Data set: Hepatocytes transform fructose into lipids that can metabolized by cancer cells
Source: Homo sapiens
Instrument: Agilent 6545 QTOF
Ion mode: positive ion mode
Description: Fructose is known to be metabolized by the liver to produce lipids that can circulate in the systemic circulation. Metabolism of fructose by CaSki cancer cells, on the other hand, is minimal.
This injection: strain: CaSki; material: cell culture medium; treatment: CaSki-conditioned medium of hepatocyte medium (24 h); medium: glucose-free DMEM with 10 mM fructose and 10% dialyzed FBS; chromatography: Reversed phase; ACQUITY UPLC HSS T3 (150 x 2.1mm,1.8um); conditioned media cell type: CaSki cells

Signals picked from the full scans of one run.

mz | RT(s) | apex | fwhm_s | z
484.4 | 233 | 3.0e3 | 9 | -
655.3 | 235 | 1.5e3 | 11 | 1
485.4 | 235 | 9.4e2 | 9 | -
440.4 | 238 | 3.4e3 | 8 | 1
396.3 | 242 | 2.6e3 | 8 | -
379.3 | 242 | 8.7e2 | 8 | -
371.2 | 245 | 8.4e2 | 8 | -
352.3 | 248 | 1.3e3 | 7 | 1
335.3 | 249 | 1.5e3 | 8 | 1
291.3 | 253 | 1.2e3 | 7 | -
748.8 | 253 | 1.3e3 | 42 | -
232.2 | 257 | 3.2e3 | 6 | 1
284.3 | 263 | 7.8e2 | 7 | -
369.1 | 263 | 1.5e3 | 9 | 1
529.4 | 266 | 1.7e3 | 9 | 1
515.4 | 267 | 1.3e3 | 14 | -
372.3 | 269 | 7.9e2 | 9 | -
496.3 | 270 | 1.5e3 | 8 | 1
722.5 | 271 | 7.8e2 | 11 | 1
369.1 | 277 | 1.2e3 | 8 | -
644.5 | 277 | 7.6e2 | 15 | -
490.2 | 277 | 4.2e3 | 9 | -
678.5 | 277 | 1.0e3 | 12 | -
283.3 | 278 | 7.5e2 | 18 | -
576.3 | 278 | 1.9e4 | 9 | 1
506.3 | 278 | 4.4e3 | 9 | 1
369.2 | 278 | 1.8e3 | 8 | 1
655.3 | 278 | 1.4e3 | 10 | 1
562.3 | 278 | 8.0e2 | 9 | -
489.2 | 279 | 1.5e4 | 9 | -
249.1 | 279 | 1.7e3 | 9 | -
491.2 | 279 | 8.0e2 | 9 | -
590.3 | 279 | 3.9e3 | 9 | 1
600.5 | 280 | 1.0e3 | 15 | -
634.5 | 281 | 1.2e3 | 11 | -
748.8 | 283 | 1.4e3 | 35 | -
556.4 | 284 | 1.3e3 | 16 | -
399.4 | 286 | 7.8e2 | 8 | -
590.4 | 287 | 1.2e3 | 10 | -
283.3 | 288 | 1.1e3 | 7 | -
512.4 | 291 | 1.5e3 | 16 | 1
546.4 | 292 | 1.2e3 | 8 | -
343.3 | 294 | 8.2e2 | 6 | -
468.4 | 294 | 1.4e3 | 16 | -
496.3 | 295 | 9.4e3 | 7 | 1
283.3 | 295 | 1.1e3 | 5 | -
502.4 | 297 | 8.2e2 | 10 | -
283.3 | 300 | 1.2e3 | 4 | -
283.3 | 303 | 7.7e2 | 2 | -
424.4 | 305 | 1.4e3 | 15 | -
748.8 | 310 | 1.0e3 | 5 | -
312.3 | 310 | 1.3e3 | 10 | -
282.3 | 311 | 5.5e3 | 37 | -
770.8 | 312 | 1.1e3 | 469 | -
748.8 | 313 | 1.2e3 | 4 | -
281.2 | 317 | 1.9e3 | 9 | -
321.2 | 318 | 1.4e3 | 12 | 1
283.3 | 320 | 1.4e3 | 25 | -
748.8 | 320 | 1.0e3 | 5 | -
614.5 | 320 | 1.1e3 | 23 | -
658.5 | 323 | 9.6e2 | 19 | -
748.8 | 324 | 1.1e3 | 12 | -
293.3 | 324 | 8.8e2 | 9 | -
570.5 | 328 | 1.4e3 | 23 | 1
283.3 | 332 | 1.1e3 | 2 | -
328.4 | 332 | 7.8e2 | 16 | -
283.3 | 335 | 1.4e3 | 5 | -
282.3 | 336 | 6.0e3 | 24 | -
748.8 | 338 | 1.1e3 | 10 | -
526.4 | 338 | 1.4e3 | 22 | -
283.3 | 342 | 1.4e3 | 5 | -
283.3 | 345 | 1.4e3 | 5 | -
482.4 | 346 | 1.6e3 | 26 | -
748.8 | 347 | 1.1e3 | 15 | -
314.2 | 347 | 1.6e3 | 6 | 1
321.2 | 349 | 1.5e3 | 7 | -
438.4 | 350 | 1.1e3 | 25 | -
283.3 | 354 | 1.5e3 | 3 | -
283.3 | 358 | 1.5e3 | 29 | -
356.4 | 358 | 1.4e3 | 13 | -
748.8 | 361 | 9.4e2 | 5 | -
792.8 | 364 | 7.5e2 | 22 | -
376.3 | 372 | 8.5e2 | 9 | -
441.4 | 372 | 7.5e2 | 9 | -
336.3 | 374 | 2.3e3 | 8 | -
748.8 | 374 | 1.2e3 | 10 | -
433.2 | 382 | 1.0e3 | 7 | -
590.3 | 383 | 1.4e3 | 7 | 1
748.8 | 383 | 1.1e3 | 5 | -
576.3 | 383 | 1.9e3 | 8 | 1
748.8 | 387 | 8.6e2 | 3 | -
283.3 | 389 | 1.5e3 | 12 | -
439.4 | 390 | 8.8e2 | 9 | 1
352.3 | 390 | 1.2e3 | 10 | 1
748.8 | 391 | 1.1e3 | 2 | -
570.5 | 393 | 8.2e2 | 13 | -
748.8 | 396 | 1.0e3 | 5 | -
748.8 | 399 | 8.7e2 | 2 | -
526.4 | 401 | 8.5e2 | 15 | -
748.8 | 402 | 9.8e2 | 6 | -
482.4 | 402 | 9.0e2 | 15 | -
792.8 | 404 | 7.8e2 | 41 | -
283.3 | 405 | 1.6e3 | 8 | -
283.3 | 407 | 1.5e3 | 3 | -
411.2 | 410 | 1.0e3 | 8 | -
748.8 | 410 | 9.3e2 | 2 | -
438.4 | 411 | 7.6e2 | 15 | -
748.8 | 418 | 8.8e2 | 10 | -
748.8 | 423 | 9.1e2 | 3 | -
748.8 | 429 | 1.0e3 | 5 | -
792.8 | 429 | 9.0e2 | 21 | -
748.8 | 438 | 9.8e2 | 10 | -
283.3 | 441 | 1.9e3 | 38 | -
738.4 | 444 | 2.4e4 | 3 | -
918.6 | 445 | 1.0e3 | 6 | 1
753.4 | 445 | 7.6e2 | 7 | -
659.3 | 446 | 1.2e4 | 6 | 1
675.3 | 446 | 2.8e3 | 7 | 1
654.3 | 446 | 1.3e5 | 6 | 1
724.4 | 446 | 5.8e4 | 6 | 1
637.3 | 446 | 5.2e4 | 6 | 1
738.4 | 446 | 2.9e4 | 4 | 1
681.3 | 446 | 6.8e3 | 6 | 1
710.4 | 446 | 1.1e3 | 8 | 1
752.4 | 447 | 1.7e3 | 7 | -
748.8 | 450 | 8.7e2 | 7 | -
234.2 | 451 | 4.2e3 | 6 | 1
283.3 | 453 | 1.4e3 | 6 | -
748.8 | 454 | 9.3e2 | 6 | -
792.8 | 455 | 8.1e2 | 39 | -
283.3 | 456 | 1.7e3 | 7 | -
256.3 | 460 | 2.6e3 | 20 | -
748.8 | 465 | 8.0e2 | 9 | -
283.3 | 467 | 1.7e3 | 10 | -
748.8 | 472 | 9.4e2 | 5 | -
283.3 | 473 | 1.8e3 | 4 | -
748.8 | 476 | 8.8e2 | 4 | -
283.3 | 477 | 1.7e3 | 3 | -
748.8 | 479 | 9.8e2 | 5 | -
440.4 | 481 | 1.0e4 | 6 | 1
748.8 | 484 | 8.2e2 | 6 | -
354.3 | 485 | 1.4e3 | 7 | 1
441.4 | 485 | 1.2e3 | 5 | -
336.3 | 485 | 9.3e2 | 7 | -
376.3 | 485 | 9.3e2 | 6 | -
396.9 | 489 | 1.9e3 | 614 | -
748.8 | 490 | 8.3e2 | 13 | -
248.2 | 493 | 9.6e2 | 7 | -
792.8 | 494 | 8.9e2 | 2 | -
792.8 | 496 | 7.8e2 | 3 | -
270.3 | 498 | 7.6e2 | 7 | -
792.8 | 505 | 8.9e2 | 34 | -
563.6 | 507 | 7.5e2 | 55 | -
748.8 | 514 | 8.4e2 | 9 | -
283.3 | 516 | 2.0e3 | 56 | -
748.8 | 519 | 7.5e2 | 3 | -
748.8 | 525 | 8.6e2 | 5 | -
748.8 | 528 | 8.4e2 | 14 | -
248.2 | 531 | 1.4e3 | 9 | -
430.4 | 531 | 1.2e3 | 3 | -
792.8 | 533 | 8.1e2 | 4 | -
250.2 | 534 | 1.0e3 | 6 | -
473.4 | 535 | 5.6e3 | 6 | 1
487.4 | 535 | 1.6e3 | 7 | 1
193.2 | 535 | 1.2e3 | 5 | -
408.3 | 535 | 3.6e3 | 7 | 1
228.2 | 535 | 3.0e3 | 6 | 1
430.4 | 535 | 1.4e3 | 7 | 1
424.3 | 536 | 1.2e3 | 7 | -
211.2 | 536 | 8.8e2 | 5 | -
792.8 | 538 | 9.0e2 | 12 | -
594.8 | 547 | 1.5e3 | 460 | -
283.3 | 553 | 1.8e3 | 34 | -
792.8 | 554 | 8.2e2 | 7 | -
430.4 | 567 | 1.0e3 | 6 | -
250.2 | 568 | 8.5e2 | 7 | -
424.3 | 568 | 8.4e2 | 7 | -
473.4 | 568 | 5.0e3 | 7 | 1
408.3 | 568 | 2.6e3 | 7 | 1
228.2 | 568 | 1.8e3 | 7 | 1
487.4 | 568 | 1.3e3 | 8 | 1
430.4 | 569 | 1.2e3 | 7 | -
283.3 | 578 | 1.7e3 | 12 | -
262.3 | 578 | 9.8e2 | 7 | -
792.8 | 585 | 7.6e2 | 9 | -
738.4 | 588 | 8.1e2 | 5 | 1
654.3 | 588 | 1.2e3 | 6 | 1
724.4 | 589 | 1.2e3 | 6 | 1
283.3 | 593 | 1.4e3 | 3 | -
792.8 | 594 | 8.5e2 | 18 | -
283.3 | 611 | 3.0e3 | 9 | -
430.4 | 611 | 1.1e3 | 9 | -
418.9 | 612 | 1.8e3 | 397 | -
304.3 | 613 | 2.6e3 | 7 | 1
262.3 | 613 | 2.5e3 | 7 | 1
280.3 | 613 | 1.5e3 | 10 | 1
408.3 | 613 | 9.8e2 | 8 | -
282.3 | 614 | 1.5e4 | 12 | -
306.3 | 614 | 9.4e2 | 4 | -
284.3 | 614 | 7.0e3 | 6 | 1
616.8 | 614 | 1.2e3 | 180 | -
725.5 | 621 | 7.9e2 | 9 | -
638.8 | 623 | 9.1e2 | 247 | -
703.5 | 626 | 8.3e2 | 6 | -
681.5 | 631 | 8.6e2 | 11 | 1
311.3 | 633 | 2.4e3 | 7 | -
310.3 | 635 | 1.1e4 | 7 | -
659.5 | 638 | 1.3e3 | 8 | 1
637.5 | 643 | 1.5e3 | 6 | 1
638.0 | 643 | 1.0e3 | 8 | -
616.0 | 647 | 1.0e3 | 8 | -
615.5 | 648 | 1.5e3 | 7 | -
593.9 | 653 | 1.0e3 | 7 | -
283.3 | 653 | 1.3e3 | 51 | -
593.4 | 654 | 1.7e3 | 8 | 1
310.3 | 656 | 4.8e3 | 8 | -
311.3 | 658 | 1.2e3 | 9 | -
571.9 | 659 | 1.0e3 | 10 | -
571.4 | 660 | 1.4e3 | 7 | 1
298.3 | 661 | 1.1e3 | 7 | -
468.4 | 662 | 6.5e3 | 7 | 1
276.3 | 663 | 1.9e3 | 6 | 1
374.3 | 664 | 8.9e2 | 6 | -
202.9 | 664 | 1.1e3 | 177 | -
336.3 | 665 | 1.9e3 | 6 | -
549.4 | 665 | 1.7e3 | 9 | 1
549.9 | 665 | 8.9e2 | 7 | -
527.9 | 672 | 9.1e2 | 7 | -
527.4 | 673 | 1.5e3 | 7 | 1
505.4 | 678 | 1.1e3 | 7 | -
992.7 | 679 | 7.8e2 | 7 | -
948.7 | 686 | 9.1e2 | 8 | 1
483.4 | 687 | 8.6e2 | 7 | -
276.3 | 693 | 1.1e4 | 6 | 1
904.7 | 693 | 1.2e3 | 7 | 1
458.4 | 695 | 1.0e3 | 6 | -
413.3 | 696 | 1.5e3 | 6 | -
478.4 | 696 | 1.5e3 | 7 | 1
391.3 | 696 | 1.3e3 | 6 | -
860.7 | 700 | 1.5e3 | 7 | 1
283.3 | 705 | 1.0e3 | 27 | -
440.9 | 706 | 1.6e3 | 391 | -
816.6 | 709 | 1.5e3 | 8 | -
458.4 | 710 | 4.2e3 | 6 | 1
371.3 | 710 | 9.4e3 | 6 | 1
393.3 | 710 | 8.7e3 | 6 | 1
472.4 | 711 | 1.2e3 | 6 | -
409.3 | 711 | 1.1e3 | 5 | 1
536.4 | 711 | 7.9e2 | 6 | -
388.3 | 711 | 7.7e2 | 6 | -
336.3 | 712 | 8.4e2 | 7 | -
772.6 | 717 | 1.7e3 | 6 | 1
283.3 | 725 | 8.8e2 | 2 | -
728.6 | 727 | 1.8e3 | 7 | 1
283.3 | 728 | 9.7e2 | 4 | -
1095.1 | 728 | 1.1e3 | 11 | -
1094.7 | 730 | 1.2e3 | 9 | 1
1094.9 | 730 | 1.2e3 | 13 | -
684.6 | 736 | 2.4e3 | 5 | 1
724.4 | 739 | 2.2e3 | 2 | -
283.3 | 740 | 1.0e3 | 19 | -
711.4 | 741 | 1.3e3 | 3 | -
722.4 | 741 | 7.7e4 | 5 | 1
638.3 | 741 | 2.7e4 | 5 | 1
659.3 | 741 | 3.5e3 | 6 | 1
694.4 | 741 | 1.5e3 | 5 | 1
708.4 | 742 | 1.2e5 | 6 | 1
621.3 | 742 | 2.4e4 | 5 | 1
643.3 | 742 | 1.9e4 | 6 | 1
736.4 | 742 | 4.3e3 | 6 | 1
665.3 | 742 | 2.9e3 | 6 | 1
660.4 | 743 | 9.1e2 | 2 | -
290.3 | 745 | 1.6e3 | 8 | 1
640.5 | 746 | 2.4e3 | 6 | 1
540.4 | 751 | 3.1e3 | 6 | 1
283.3 | 755 | 8.7e2 | 7 | -
596.5 | 757 | 2.3e3 | 6 | 1
283.3 | 758 | 1.2e3 | 2 | -
312.3 | 760 | 1.9e4 | 5 | 1
334.3 | 760 | 4.0e3 | 4 | 1
220.9 | 761 | 3.1e3 | 553 | -
304.3 | 761 | 3.0e3 | 6 | 1
256.3 | 761 | 1.9e3 | 9 | 1
280.3 | 762 | 1.2e3 | 10 | -
408.3 | 762 | 7.5e2 | 6 | -
283.3 | 762 | 2.2e3 | 7 | -
284.3 | 762 | 1.4e3 | 8 | -
616.8 | 763 | 9.9e2 | 12 | -
649.7 | 764 | 8.2e2 | 3 | 1
360.3 | 765 | 2.3e4 | 9 | 1
619.6 | 765 | 3.4e3 | 8 | 1
697.7 | 768 | 5.8e3 | 8 | 1
382.4 | 768 | 2.9e3 | 9 | 1
552.5 | 768 | 2.7e3 | 4 | 1
212.2 | 768 | 2.0e3 | 7 | -
198.2 | 768 | 2.0e3 | 6 | 1
254.2 | 768 | 1.6e3 | 7 | 1
268.3 | 768 | 1.6e3 | 6 | 1
376.3 | 768 | 1.4e3 | 11 | -
338.3 | 769 | 6.5e5 | 4 | 1
675.7 | 769 | 3.0e5 | 6 | 1
321.3 | 769 | 7.7e3 | 7 | -
226.2 | 769 | 2.1e3 | 6 | 1
240.2 | 769 | 2.0e3 | 6 | 1
184.2 | 769 | 1.7e3 | 7 | -
290.3 | 769 | 1.8e3 | 9 | -
303.3 | 769 | 1.7e3 | 6 | -
170.2 | 770 | 1.8e3 | 6 | -
283.3 | 770 | 1.2e3 | 18 | -
296.3 | 770 | 1.1e3 | 6 | -
322.3 | 770 | 2.0e3 | 7 | -
156.1 | 770 | 1.4e3 | 9 | -
508.5 | 781 | 1.9e3 | 6 | 1
513.4 | 781 | 9.9e2 | 5 | 1
264.9 | 790 | 1.6e3 | 242 | -
376.3 | 790 | 1.1e3 | 9 | -
198.2 | 790 | 7.9e2 | 6 | -
242.9 | 791 | 2.5e3 | 333 | -
619.6 | 791 | 1.5e3 | 8 | 1
594.8 | 791 | 8.1e2 | 36 | -
338.3 | 792 | 1.7e5 | 6 | 1
675.7 | 792 | 3.1e4 | 5 | 1
360.3 | 792 | 5.2e3 | 6 | 1
697.7 | 792 | 2.2e3 | 7 | 1
321.3 | 792 | 2.1e3 | 6 | 1
464.4 | 795 | 1.3e3 | 6 | 1
469.4 | 795 | 1.5e3 | 6 | 1
642.4 | 796 | 2.1e3 | 5 | 1
713.5 | 796 | 9.2e2 | 5 | -
712.5 | 798 | 2.0e3 | 6 | -
462.8 | 801 | 1.2e3 | 258 | -
318.3 | 801 | 9.8e2 | 7 | -
506.4 | 806 | 1.4e3 | 23 | -
425.4 | 810 | 7.8e2 | 7 | -
441.3 | 813 | 1.5e3 | 24 | 1
419.3 | 814 | 1.2e3 | 16 | -
304.3 | 816 | 9.8e2 | 2 | -
304.3 | 818 | 1.2e3 | 5 | -
283.3 | 834 | 8.7e2 | 44 | -
304.3 | 841 | 1.0e3 | 6 | -
344.3 | 850 | 1.6e3 | 6 | 1
801.6 | 851 | 1.4e4 | 6 | 1
219.2 | 851 | 1.7e3 | 5 | 1
822.5 | 851 | 9.7e3 | 6 | 1
828.6 | 851 | 1.9e3 | 6 | 1
806.5 | 852 | 1.9e3 | 6 | 1
318.3 | 886 | 1.0e3 | 9 | -
701.7 | 886 | 1.6e3 | 5 | 1
283.3 | 887 | 9.5e2 | 46 | -
340.4 | 888 | 4.7e4 | 5 | 1
679.7 | 888 | 3.4e3 | 4 | 1
362.3 | 888 | 1.5e3 | 6 | 1
638.4 | 888 | 2.5e3 | 6 | 1
652.4 | 888 | 1.3e3 | 5 | 1
621.6 | 888 | 7.5e2 | 6 | 1
366.4 | 889 | 1.1e4 | 6 | -
705.7 | 889 | 1.3e3 | 4 | 1
388.4 | 889 | 1.3e3 | 5 | 1
367.4 | 890 | 3.1e3 | 6 | 1
568.5 | 893 | 1.9e3 | 5 | 1
536.5 | 895 | 1.2e3 | 6 | 1
522.5 | 896 | 1.5e3 | 6 | -
670.5 | 898 | 1.2e3 | 6 | 1
740.5 | 899 | 1.2e3 | 7 | 1
304.3 | 899 | 9.3e2 | 3 | -
304.3 | 902 | 1.5e3 | 5 | 1
318.3 | 905 | 8.4e2 | 7 | -
366.4 | 910 | 2.6e3 | 6 | 1
618.5 | 916 | 1.5e3 | 5 | 1
531.4 | 917 | 1.7e3 | 5 | 1
553.4 | 917 | 1.6e3 | 5 | -
632.5 | 917 | 9.1e2 | 5 | -
564.4 | 920 | 1.3e3 | 6 | 1
569.4 | 921 | 1.9e3 | 6 | 1
332.3 | 921 | 1.6e3 | 7 | 1
318.3 | 922 | 2.4e3 | 6 | 1
634.5 | 922 | 8.2e2 | 5 | -
283.3 | 942 | 9.0e2 | 59 | -
318.3 | 949 | 7.6e2 | 7 | -
332.3 | 949 | 1.3e3 | 9 | -
566.5 | 954 | 9.4e2 | 4 | -
487.4 | 954 | 1.1e3 | 5 | 1
465.4 | 954 | 1.0e3 | 5 | 1
552.5 | 955 | 1.6e3 | 6 | 1
332.3 | 975 | 1.0e3 | 6 | -
651.6 | 986 | 1.8e3 | 25 | 1
684.6 | 995 | 3.4e3 | 6 | 1
698.6 | 995 | 1.9e3 | 5 | 1
597.5 | 996 | 1.9e3 | 5 | 1
368.4 | 997 | 2.2e3 | 5 | -
369.4 | 997 | 1.3e3 | 4 | -
358.3 | 1004 | 1.2e3 | 5 | -
346.3 | 1006 | 9.2e2 | 5 | -
386.3 | 1021 | 8.3e2 | 4 | -
283.3 | 1022 | 5.4e3 | 2 | -
346.3 | 1022 | 1.8e3 | 7 | 1
1216.7 | 1022 | 1.1e3 | 5 | -
924.3 | 1022 | 8.3e2 | 4 | 1
283.3 | 1023 | 7.3e3 | 2 | -
1194.8 | 1023 | 4.3e3 | 5 | 1
